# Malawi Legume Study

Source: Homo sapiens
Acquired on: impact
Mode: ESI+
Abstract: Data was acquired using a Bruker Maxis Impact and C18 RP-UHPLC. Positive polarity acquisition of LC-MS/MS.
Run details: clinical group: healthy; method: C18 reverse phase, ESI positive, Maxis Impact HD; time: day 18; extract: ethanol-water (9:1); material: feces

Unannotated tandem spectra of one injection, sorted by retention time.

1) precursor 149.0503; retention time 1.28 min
# large, 20-100%
84.9615	105.0325	122.0216	132.1068

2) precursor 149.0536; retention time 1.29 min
# large, 20-100%
99.0053	105.0322	106.0348	112.0204	122.0218	124.0331	144.9821

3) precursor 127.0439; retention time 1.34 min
# small, 0-20%
82.0672	85.0434	103.9938	104.9718	109.0264
# large, 20-100%
84.9576	102.9709

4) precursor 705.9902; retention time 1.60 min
# small, 0-20%
163.0614	312.1780	337.1009	392.9365	517.8719	532.0446	562.5629	601.9860	705.9983
# large, 20-100%
644.0102

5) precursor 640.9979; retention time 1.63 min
# large, 20-100%
315.8504	329.0245	332.9337	359.9796	473.9876	502.9766	566.0212	591.1373	602.0121	641.0034

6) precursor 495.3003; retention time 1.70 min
# small, 0-20%
112.1119	156.1197	182.1522	195.0190	265.0878	456.9186	464.1477	466.2680
# large, 20-100%
493.2772	495.3001

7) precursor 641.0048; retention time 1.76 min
# large, 20-100%
149.0678	176.0006	227.9397	245.9323	261.0277	356.9249	380.1083	415.3602	440.0138	602.0237

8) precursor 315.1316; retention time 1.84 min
# small, 0-20%
105.0342	149.0362	150.0627	280.0753
# large, 20-100%
149.0591

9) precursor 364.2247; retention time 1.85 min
# large, 20-100%
108.0464	137.0377	137.0567	138.0670	234.1113	236.1261	274.8950	340.9653	357.2343	364.2217

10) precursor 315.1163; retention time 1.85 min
# small, 0-20%
105.0353	148.9902	150.0642	204.9428
# large, 20-100%
149.0601

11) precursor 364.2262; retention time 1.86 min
# small, 0-20%
117.0377	201.0482	316.0723	362.2014
# large, 20-100%
177.0554	188.1765	234.1141	236.1312	321.0430	364.2261

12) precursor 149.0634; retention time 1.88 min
# small, 0-20%
78.9962	105.0322	125.0305	128.0699	130.0492	132.0023	134.0487	135.0477	146.9962
# large, 20-100%
149.0605

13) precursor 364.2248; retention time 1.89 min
# large, 20-100%
118.0357	137.0577	143.0359	177.0540	188.1784	217.9194	234.1159	243.1010	336.1406	360.2581

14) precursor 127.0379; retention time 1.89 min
# small, 0-20%
81.0692	82.0668	84.9595	102.9704	108.0370	120.9821
# large, 20-100%
127.0391

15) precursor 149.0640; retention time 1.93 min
# large, 20-100%
86.0615	88.0748	99.0000	104.0007	105.0320	113.9663	130.0761	132.0008

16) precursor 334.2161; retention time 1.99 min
# small, 0-20%
139.0350	147.0414	150.0636	161.1304	171.1539	191.0258	255.0791	259.0507
# large, 20-100%
149.0593	204.1018

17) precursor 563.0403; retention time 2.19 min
# small, 0-20%
148.9859	201.0009	290.0138	295.0152	311.0246	345.0007	521.1404
# large, 20-100%
156.0112	293.0152	294.0164

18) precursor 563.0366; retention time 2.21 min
# small, 0-20%
206.1158	225.0922	252.0369	283.9535	311.0323	337.1221	343.9375	349.9626	446.1068
# large, 20-100%
293.0138

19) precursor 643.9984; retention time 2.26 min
# large, 20-100%
145.0284	278.7913	291.9436	481.5116	518.0314	523.4706	529.2391	529.4719	602.0237	622.0421

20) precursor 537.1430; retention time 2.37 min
# small, 0-20%
187.0062	224.0337	259.0483	372.0874	390.0950
# large, 20-100%
205.0182	223.0274	241.0388	371.0795	389.0902

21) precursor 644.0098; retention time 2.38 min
# small, 0-20%
125.9870	303.0513	337.1115	388.0872	400.4638	467.1082	526.8740	539.0267	602.3723
# large, 20-100%
644.0114

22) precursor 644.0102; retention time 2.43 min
# small, 0-20%
205.0220	286.0797	295.9026	337.1173	390.2037	478.2645	547.7273	601.9796
# large, 20-100%
602.0222	644.0107

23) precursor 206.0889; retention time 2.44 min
# large, 20-100%
115.0529	123.0802	129.0711	141.0693	149.0272	174.0686	175.0744	176.0821	177.0189	206.0894

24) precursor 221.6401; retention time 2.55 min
# small, 0-20%
99.9859	103.0567	108.0522	120.0269	121.0664	164.0162	207.1188	212.0934
# large, 20-100%
107.0500	206.1198

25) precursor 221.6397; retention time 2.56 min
# small, 0-20%
82.0502	108.0488	109.0509	139.1017	142.0758	149.0592	164.9327	207.1176
# large, 20-100%
107.0485	206.1186

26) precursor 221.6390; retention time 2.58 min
# small, 0-20%
108.0494	121.0641	149.0558	207.1214
# large, 20-100%
107.0487	206.1168

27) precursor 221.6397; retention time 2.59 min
# small, 0-20%
74.9755	101.0777	108.0521	117.9570	121.0654	172.9921	199.0699	207.1210
# large, 20-100%
107.0490	206.1161

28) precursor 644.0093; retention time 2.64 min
# small, 0-20%
303.0565	310.8946	333.0330	372.0526	383.2129	418.9580	500.5804	558.1302
# large, 20-100%
602.0169	644.0100

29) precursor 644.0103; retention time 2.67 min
# small, 0-20%
99.0457	189.0509	251.0066	389.0429	392.8817	415.2194	635.8937	641.0091	641.5025
# large, 20-100%
644.0089

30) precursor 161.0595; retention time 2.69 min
# small, 0-20%
105.0275	113.9600	115.0473	116.9963	118.0733	131.9751	143.0485
# large, 20-100%
161.0604

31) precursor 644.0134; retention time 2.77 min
# small, 0-20%
147.0465	290.1358	295.0488	412.3335	602.0256	640.9531	641.0041	641.4993	642.2985
# large, 20-100%
644.0097

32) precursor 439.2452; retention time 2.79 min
# small, 0-20%
119.0477	203.1215	274.1951	275.1748	292.1648	293.2141	439.2415
# large, 20-100%
147.0446	204.1010	292.2044

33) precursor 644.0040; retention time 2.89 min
# small, 0-20%
140.0638	237.0112	337.1105	368.0978	498.0109	540.0070	544.1522	641.4857	641.8184
# large, 20-100%
644.0103

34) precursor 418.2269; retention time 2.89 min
# small, 0-20%
147.0941	166.0877	193.0945	217.0719	293.1531	295.1702	308.0187	416.2092	416.2393
# large, 20-100%
294.1572

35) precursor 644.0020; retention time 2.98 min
# small, 0-20%
237.8860	305.0311	347.4045	448.9619	504.5842	510.0271	539.0285	602.0233	641.0042
# large, 20-100%
644.0102

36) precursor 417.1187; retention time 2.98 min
# small, 0-20%
133.0865	175.0870	193.0907	194.9102	221.1266	230.0125	295.1711	297.0753	417.1224
# large, 20-100%
294.1573

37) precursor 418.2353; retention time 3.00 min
# small, 0-20%
166.0888	192.0918	194.0937	233.1288	293.1574	295.1674	416.2209
# large, 20-100%
193.0980	294.1569	418.2309

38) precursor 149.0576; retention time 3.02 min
# small, 0-20%
88.0748	90.8989	105.0292	121.0750	122.0198	140.0298	140.9520	145.0726
# large, 20-100%
149.0602

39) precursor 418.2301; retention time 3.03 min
# small, 0-20%
111.0543	154.0608	193.0999	250.1463	275.1347	293.1506	295.1673
# large, 20-100%
294.1542	416.2173	418.2347

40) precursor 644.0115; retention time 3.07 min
# small, 0-20%
299.0918	303.0477	396.8346	468.1232	544.1492	602.0175	623.7923	641.0012	641.2438
# large, 20-100%
644.0134

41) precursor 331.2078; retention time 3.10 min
# small, 0-20%
81.0681	105.0330	107.0476	123.0933	128.0227	168.0360	291.1395	329.1917
# large, 20-100%
149.0590	331.2098

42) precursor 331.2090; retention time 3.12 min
# small, 0-20%
105.0343	119.0460	173.0922	221.1308	234.9621	254.1395	278.1280	329.1996
# large, 20-100%
149.0592	331.2073

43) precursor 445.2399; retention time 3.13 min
# large, 20-100%
137.0556	190.9577	250.1464	267.1642	268.1725	272.9743	277.0968	310.8355	362.0078	443.3408

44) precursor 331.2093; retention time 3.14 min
# small, 0-20%
150.0618	189.1100	198.0629	233.1175	247.0522	269.7426	315.1214	329.1968
# large, 20-100%
149.0588	331.2101

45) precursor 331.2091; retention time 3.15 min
# small, 0-20%
137.1260	150.0629	179.0123	263.0705	303.1568	319.8420	324.0805	329.1996
# large, 20-100%
149.0574	331.2090

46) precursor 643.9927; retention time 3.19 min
# large, 20-100%
350.6802	364.0462	373.9633	383.1906	447.7238	500.1823	505.0768	554.1091	602.0196	642.3422

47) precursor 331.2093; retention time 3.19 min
# small, 0-20%
141.0230	149.0380	150.0663	171.0652	197.9964	211.0971	255.1091	329.2023
# large, 20-100%
149.0602	331.2113

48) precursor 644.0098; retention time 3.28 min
# small, 0-20%
145.0224	228.9345	242.8315	271.2688	345.0605	380.9067	550.6186	602.0154	602.0636
# large, 20-100%
644.0048

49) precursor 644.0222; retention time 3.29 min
# large, 20-100%
125.9928	337.0981	338.0918	450.6989	450.9546	466.1213	541.9639	558.0067	602.0181	641.0046

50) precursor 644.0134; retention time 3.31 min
# small, 0-20%
211.1395	257.0643	265.9496	415.1807	449.0318	555.6328	585.2855	602.0214	641.0017
# large, 20-100%
644.0133

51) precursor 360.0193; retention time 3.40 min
# large, 20-100%
100.0752	116.0563	117.0712	139.1017	155.0418	216.1601	244.1081	272.9204	344.2706	345.2486

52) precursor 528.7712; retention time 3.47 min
# small, 0-20%
145.0560	151.1071	155.0272	163.0658	249.1268	355.0518	356.6823	408.7185	416.3533
# large, 20-100%
528.7770

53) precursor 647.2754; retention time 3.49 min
# small, 0-20%
243.1161	304.1341	319.0767	460.1537	643.9371
# large, 20-100%
285.1236	303.1270	337.1037	644.0084	645.0192

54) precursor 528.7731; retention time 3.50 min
# small, 0-20%
113.9593	213.1306	216.9739	219.0690	325.1319	337.1035	416.3613	488.0928	520.1920
# large, 20-100%
528.7720

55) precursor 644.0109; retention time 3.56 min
# small, 0-20%
146.0306	150.1114	162.0538	241.1024	330.1592	406.1489	446.9653	513.7744	642.3621
# large, 20-100%
644.0129

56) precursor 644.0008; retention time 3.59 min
# small, 0-20%
147.0494	151.0454	395.0915	398.4323	412.0303	508.5687	558.6367	603.0432	630.3523
# large, 20-100%
644.0076

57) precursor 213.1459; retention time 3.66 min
# small, 0-20%
93.0674	147.0347	151.0393	172.9522	173.0845	182.0325	194.9502	195.1136	209.9832
# large, 20-100%
213.1477

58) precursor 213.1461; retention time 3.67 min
# small, 0-20%
97.0646	129.0700	138.0277	146.9843	164.0585	170.0674	172.9581	193.0813	196.1325
# large, 20-100%
213.1461

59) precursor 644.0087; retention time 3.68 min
# small, 0-20%
136.9632	245.0503	333.1462	335.0734	397.0924	448.5252	468.2375	517.2247	527.7059
# large, 20-100%
644.0106

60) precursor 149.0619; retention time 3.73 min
# small, 0-20%
97.9945	98.0222	100.0771	105.0338	118.0238	119.0598
# large, 20-100%
149.0583

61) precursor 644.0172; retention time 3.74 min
# small, 0-20%
124.0750	302.1055	337.0897	377.0838	495.7699	577.5633	602.0261	616.2357	641.0015
# large, 20-100%
644.0110

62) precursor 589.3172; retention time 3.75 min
# small, 0-20%
164.0711	344.1656
# large, 20-100%
343.1660

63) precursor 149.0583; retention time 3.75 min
# small, 0-20%
105.0218	105.0300	130.0825
# large, 20-100%
149.0600

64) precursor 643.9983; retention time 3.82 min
# large, 20-100%
211.0992	277.0805	285.1282	329.1491	477.6877	557.0423	601.8655	622.0491	641.0083	641.4806

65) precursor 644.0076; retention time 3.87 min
# small, 0-20%
169.0107	187.0272	222.0960	246.0578	317.9027	457.2714	609.3572	640.9493	641.0048
# large, 20-100%
644.0090

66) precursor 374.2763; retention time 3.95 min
# small, 0-20%
131.0869	147.1159	159.1168	201.1662	213.1631	337.2548	349.0043	355.2149
# large, 20-100%
355.2649	356.2616

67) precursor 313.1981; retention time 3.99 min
# small, 0-20%
105.0330	127.1133	134.9919	150.0652	187.8917	271.1521	291.0828	302.9389
# large, 20-100%
149.0587	313.1983

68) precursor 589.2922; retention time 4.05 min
# small, 0-20%
164.0648	181.1070	269.1217	285.1651	344.1715	346.1915	464.2133	465.2214	466.2314
# large, 20-100%
343.1645

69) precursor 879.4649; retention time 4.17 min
# small, 0-20%
332.0999	390.2218	506.2299	507.2348	841.0418
# large, 20-100%
508.2476	631.3137	632.3187	877.4344	879.4735

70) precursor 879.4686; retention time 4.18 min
# small, 0-20%
343.1720	435.2088	633.3461
# large, 20-100%
448.2234	507.2406	508.2504	631.3141	632.3196	877.4511	879.4594

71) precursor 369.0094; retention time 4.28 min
# large, 20-100%
149.0269	151.0361	202.0865	203.1213	267.9353	292.0915	311.1325	335.0833	348.0091	353.1029

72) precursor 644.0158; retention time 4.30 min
# small, 0-20%
127.0422	339.9381	359.3458	529.8256	594.0223	596.9450	640.0901	640.7908	641.0047
# large, 20-100%
644.0076

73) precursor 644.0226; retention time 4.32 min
# large, 20-100%
172.0425	233.1182	241.1298	299.3751	337.0990	427.5157	443.3273	448.0303	627.3395	629.9555

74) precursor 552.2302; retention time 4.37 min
# small, 0-20%
431.2517	547.2169
# large, 20-100%
395.2274	413.2356	414.2378	493.1984	511.2106	512.2050	529.2137	530.2187

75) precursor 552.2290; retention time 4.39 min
# small, 0-20%
431.2187	512.2094
# large, 20-100%
395.2304	413.2421	431.2466	493.1941	511.2095	529.2142	530.2120	547.2285

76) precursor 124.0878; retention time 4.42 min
# small, 0-20%
83.0611	84.0552
# large, 20-100%
124.0878

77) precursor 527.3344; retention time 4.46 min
# small, 0-20%
135.0818	233.1217	253.1959	265.0750	338.1087	449.2339	470.9139	481.0017	524.1560
# large, 20-100%
527.3330

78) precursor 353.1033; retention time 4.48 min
# small, 0-20%
149.0267	175.0040	184.0669	255.1125	256.0506	310.6739	322.1945	323.0893	353.0985
# large, 20-100%
135.0439

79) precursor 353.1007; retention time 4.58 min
# small, 0-20%
215.0802	293.0829	336.0949	353.1028
# large, 20-100%
151.0379	185.0591	186.0652	235.0778	323.1072	335.0965

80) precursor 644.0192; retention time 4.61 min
# small, 0-20%
125.0010	187.1491	277.0410	314.8326	327.1991	372.8704	430.0211	453.3390	640.7400
# large, 20-100%
644.0110

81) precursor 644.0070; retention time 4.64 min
# large, 20-100%
80.9463	190.0768	232.9126	315.9676	433.3934	438.4042	453.2210	541.1622	603.3171	640.9860

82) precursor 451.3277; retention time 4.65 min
# small, 0-20%
133.1029	157.1040	159.1163	175.1470	201.1656	321.2569
# large, 20-100%
339.2647	414.3010	415.3029	432.3112

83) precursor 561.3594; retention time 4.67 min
# small, 0-20%
117.0806	256.9759	309.1150	341.1643	395.2298	411.1147	449.8867	485.3501	539.3465
# large, 20-100%
561.3600

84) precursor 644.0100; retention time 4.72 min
# small, 0-20%
117.9961	197.0218	202.9608	286.0855	293.0857	306.9906	325.9734	544.9803	595.0103
# large, 20-100%
644.0143

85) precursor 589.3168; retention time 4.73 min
# small, 0-20%
269.1284	343.0660	343.1122	346.1950	406.2022
# large, 20-100%
299.1397	343.1696	344.1653	345.1826	464.2167

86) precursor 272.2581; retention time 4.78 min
# large, 20-100%
109.0991	179.0850	188.9227	190.1237	217.1454	226.9201	230.1453	254.2418	265.1806	272.2553

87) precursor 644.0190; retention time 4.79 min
# large, 20-100%
151.0333	163.0344	337.1003	456.2973	462.1471	487.9260	518.8696	562.0184	617.8773	641.0267

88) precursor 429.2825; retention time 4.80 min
# small, 0-20%
194.9880	292.0165	304.1112	371.2866	388.1046	396.0059	404.0302	413.2957	414.3745
# large, 20-100%
429.2819

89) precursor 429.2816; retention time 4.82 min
# small, 0-20%
119.0847	164.9268	204.9655	229.1167	247.1509	325.0120	413.3117	427.2337	427.3036
# large, 20-100%
429.2824

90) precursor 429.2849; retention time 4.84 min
# small, 0-20%
125.0945	177.0140	223.1287	233.0732	253.2224	272.0863	291.9418	404.1985	426.9247
# large, 20-100%
429.2796

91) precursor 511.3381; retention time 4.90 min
# small, 0-20%
183.0224	366.1370	372.0307	385.8985	415.9771	417.4082	453.3468	455.2008	468.9531
# large, 20-100%
511.3401

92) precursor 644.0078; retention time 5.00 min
# small, 0-20%
206.1201	274.8376	309.0508	466.7832	470.5440	479.0463	540.1852	543.4904	550.0795
# large, 20-100%
644.0063

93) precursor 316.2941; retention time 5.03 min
# small, 0-20%
77.0355	116.0047	121.1005	186.1321	187.1518	251.2256	287.0785	298.2723
# large, 20-100%
149.0584	150.0643

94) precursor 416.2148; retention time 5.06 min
# small, 0-20%
87.0420	97.9933	102.0758	128.0356	135.0767	136.0881	159.1132	225.1834	335.0235
# large, 20-100%
119.0855

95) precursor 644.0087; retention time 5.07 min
# small, 0-20%
260.9773	337.2130	504.0240	510.9620	577.0370	621.7817	622.0423	640.9702	642.4047
# large, 20-100%
644.0082

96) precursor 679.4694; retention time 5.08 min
# small, 0-20%
81.0724	140.9929	177.0490	261.2250	286.9884	338.1032	424.8563	677.3575
# large, 20-100%
365.1327	679.4603

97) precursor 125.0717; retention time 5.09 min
# small, 0-20%
80.0356	102.9722	116.9699
# large, 20-100%
84.9584	97.0608	108.0371	125.0707

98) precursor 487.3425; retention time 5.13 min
# small, 0-20%
132.0883	135.1341	162.1118	189.1616	203.0990	353.1624	423.3292	441.3380	469.3345
# large, 20-100%
487.3366

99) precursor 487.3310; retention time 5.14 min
# small, 0-20%
103.9071	147.1166	203.1367	316.9847	402.9714	415.8323	439.1144	469.3383	480.7316
# large, 20-100%
487.3357

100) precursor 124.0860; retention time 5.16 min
# small, 0-20%
123.0857	124.0394
# large, 20-100%
124.0859

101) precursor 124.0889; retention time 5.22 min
# small, 0-20%
84.9577
# large, 20-100%
124.0869

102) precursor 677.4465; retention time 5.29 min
# small, 0-20%
95.0797	285.0512	293.1766	337.1158	365.1768	563.0626	637.6138	641.3400	670.4001
# large, 20-100%
677.4476

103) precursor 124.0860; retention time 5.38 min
# small, 0-20%
84.0424
# large, 20-100%
124.0863

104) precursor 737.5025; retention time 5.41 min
# small, 0-20%
289.6940	389.2369	587.1963	669.6042	733.5464	734.5289	734.5729	735.5625	735.6181
# large, 20-100%
737.5016

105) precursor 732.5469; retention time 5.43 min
# small, 0-20%
135.1033	176.1380	233.1683	234.1806	275.1338	607.9077
# large, 20-100%
117.0913	175.1351	184.0748	732.5494

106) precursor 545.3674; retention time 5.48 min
# small, 0-20%
163.0614	258.0154	308.0095	333.0641	336.1052	337.1049	461.4902	502.2766	543.2869
# large, 20-100%
545.3675

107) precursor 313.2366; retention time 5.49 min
# small, 0-20%
105.0448	140.8923	149.0359	150.0647	191.0184	229.0242	266.9857	285.0806
# large, 20-100%
149.0589	313.2339

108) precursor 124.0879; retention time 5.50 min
# small, 0-20%
83.0588
# large, 20-100%
124.0872

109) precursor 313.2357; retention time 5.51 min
# small, 0-20%
124.0863	135.0780	168.0379	187.1154	209.1277	217.0785	224.2541	263.7066
# large, 20-100%
149.0586	313.2332

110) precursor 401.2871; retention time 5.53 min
# small, 0-20%
163.0748	171.1144	247.9171	305.9487	306.0661	338.1034	378.0590	383.3331	399.2984
# large, 20-100%
401.2883

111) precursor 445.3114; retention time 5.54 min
# small, 0-20%
204.0580	211.9639	234.1471	368.8096	382.3267	418.1275	425.2076	425.3149	443.3246
# large, 20-100%
445.3138

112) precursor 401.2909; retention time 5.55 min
# small, 0-20%
161.0101	179.0172	227.0123	230.9115	258.2392	290.0062	299.2036	328.1614	399.3094
# large, 20-100%
401.2881

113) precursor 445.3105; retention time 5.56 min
# small, 0-20%
97.9905	148.0587	187.0647	199.1111	204.0636	324.0872	377.2527	382.2744	443.3363
# large, 20-100%
445.3137

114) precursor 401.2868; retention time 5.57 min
# small, 0-20%
80.9493	160.0012	195.0052	235.1670	329.9170	344.3524	359.0743	382.0096
# large, 20-100%
399.3080	401.2894

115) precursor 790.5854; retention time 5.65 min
# large, 20-100%
163.0333	184.0751	233.1717	349.2615	425.6541	525.3725	589.6064	748.1157	773.5569	790.5876

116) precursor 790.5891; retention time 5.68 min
# small, 0-20%
155.9967	254.1211	397.0412	666.1666	777.0465
# large, 20-100%
168.0430	184.0715	545.3716	787.6773	790.5876

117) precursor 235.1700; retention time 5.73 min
# small, 0-20%
125.0291	136.9335	149.0077	155.0482	160.0162	179.1062	200.0469	212.9885	225.0469
# large, 20-100%
235.1735

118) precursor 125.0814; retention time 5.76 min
# large, 20-100%
84.0422	84.9609	102.9762	108.0429
